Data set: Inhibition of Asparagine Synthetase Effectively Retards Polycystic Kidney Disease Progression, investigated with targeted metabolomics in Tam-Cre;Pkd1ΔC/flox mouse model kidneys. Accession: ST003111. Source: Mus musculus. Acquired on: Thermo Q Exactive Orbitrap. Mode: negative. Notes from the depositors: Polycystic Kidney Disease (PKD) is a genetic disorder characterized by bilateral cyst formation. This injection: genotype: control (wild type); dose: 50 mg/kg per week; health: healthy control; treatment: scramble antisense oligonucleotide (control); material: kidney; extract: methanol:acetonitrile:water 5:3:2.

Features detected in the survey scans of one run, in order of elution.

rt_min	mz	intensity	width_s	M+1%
4.37	80.917	4.0e5	7	-
4.37	78.919	3.9e5	8	-
4.37	127.001	3.5e5	1	-
4.38	107.025	5.9e4	2	-
4.39	127.001	3.8e5	5	-
4.39	112.986	1.9e5	5	-
4.41	112.986	1.7e5	2	-
4.42	84.991	1.1e5	23	-
4.43	68.014	3.2e5	21	-
4.43	106.041	2.4e5	4	-
4.43	109.041	2.0e5	4	-
4.43	86.025	1.4e5	22	-
4.43	113.036	1.3e5	15	-
4.44	122.036	5.7e4	15	-
4.45	121.030	7.7e4	2	-
4.46	141.017	3.5e5	2	-
4.46	113.036	1.3e5	3	-
4.48	115.051	2.4e5	21	-
4.48	109.041	1.9e5	9	-
4.48	98.025	2.5e5	16	-
4.48	107.025	6.5e4	6	-
4.49	126.965	4.2e5	8	-
4.49	127.001	3.2e5	2	-
4.51	80.917	4.0e5	5	-
4.51	78.919	3.8e5	3	-
4.51	127.001	3.0e5	1	-
4.52	113.036	1.3e5	2	-
4.52	121.030	8.1e4	2	-
4.52	101.024	1.3e5	2	-
4.54	134.895	1.8e5	10	-
4.54	101.024	1.2e5	2	-
4.54	72.009	1.1e5	20	-
4.55	98.025	2.2e5	2	-
4.55	112.986	1.8e5	10	-
4.55	155.002	1.8e5	2	-
4.56	94.981	2.3e5	1	-
4.56	121.030	8.2e4	3	-
4.56	113.036	1.4e5	3	-
4.57	127.001	3.0e5	5	-
4.57	155.002	1.6e5	18	-
4.58	94.981	2.3e5	1	-
4.59	74.025	2.4e5	29	3
4.60	94.981	2.3e5	8	-
4.60	121.030	8.4e4	3	-
4.61	75.009	3.7e5	14	-
4.61	127.001	3.0e5	3	-
4.61	98.025	2.6e5	4	-
4.61	99.020	1.6e5	44	-
4.61	107.025	6.0e4	4	-
4.62	78.919	3.7e5	2	-
4.62	103.004	1.6e5	17	-
4.64	85.004	1.3e5	15	-
4.64	98.025	2.6e5	3	-
4.65	78.919	3.8e5	9	-
4.65	72.009	1.3e5	7	-
4.65	126.965	4.1e5	4	-
4.65	112.986	1.8e5	2	-
4.65	121.030	8.9e4	1	-
4.66	106.041	1.7e5	2	-
4.66	75.009	3.4e5	3	-
4.66	109.041	1.7e5	5	-
4.67	134.895	1.6e5	2	-
4.67	98.025	2.6e5	4	-
4.68	112.986	1.8e5	2	-
4.68	89.024	2.5e5	2	-
4.69	103.004	1.8e5	5	-
4.69	106.041	1.5e5	2	-
4.70	109.041	1.6e5	2	-
4.70	72.009	1.2e5	3	-
4.70	127.001	3.1e5	4	-
4.70	89.024	2.3e5	2	-
4.70	121.030	8.7e4	3	-
4.71	134.895	1.7e5	2	-
4.71	116.035	1.0e5	42	-
4.71	75.009	3.6e5	3	-
4.71	106.041	1.3e5	2	-
4.72	126.965	4.0e5	4	-
4.73	112.986	1.8e5	2	-
4.74	141.017	3.3e5	2	-
4.75	127.001	2.8e5	4	-
4.75	89.024	2.3e5	3	-
4.75	103.004	1.8e5	3	-
4.75	134.895	1.8e5	5	-
4.76	85.004	1.5e5	5	-
4.76	109.041	1.5e5	6	-
4.77	75.009	3.4e5	2	-
4.77	106.041	1.4e5	3	-
4.78	141.017	2.8e5	2	-
4.78	121.030	8.3e4	2	-
4.80	106.041	1.2e5	2	-
4.81	127.001	2.9e5	1	-
4.82	126.965	4.1e5	15	-
4.82	78.919	3.8e5	5	-
4.82	103.004	1.8e5	4	-
4.83	127.001	2.9e5	2	-
4.84	94.981	2.0e5	5	-
4.84	121.030	9.1e4	6	-
4.85	85.004	1.5e5	5	-
4.85	75.009	3.4e5	9	-
4.85	72.993	1.0e5	28	-
4.86	134.895	1.8e5	5	-
4.86	109.041	1.5e5	5	-
4.86	127.001	2.8e5	1	-
4.88	112.986	2.0e5	6	-
4.89	103.004	1.8e5	2	-
4.89	89.024	2.3e5	9	-
4.89	88.988	7.4e4	32	-
4.90	78.919	3.7e5	2	-
4.91	72.009	1.4e5	16	-
4.91	74.025	2.5e5	16	-
4.92	103.004	2.0e5	6	-
4.92	127.001	2.8e5	5	-
4.93	80.917	3.9e5	13	-
4.94	109.041	1.4e5	3	-
4.95	98.025	2.9e5	13	-
4.95	89.024	2.3e5	4	-
4.96	75.009	4.3e5	4	-
4.96	85.004	1.5e5	5	-
4.97	80.917	4.0e5	2	-
4.99	109.041	1.3e5	1	-
4.99	127.001	2.7e5	2	-
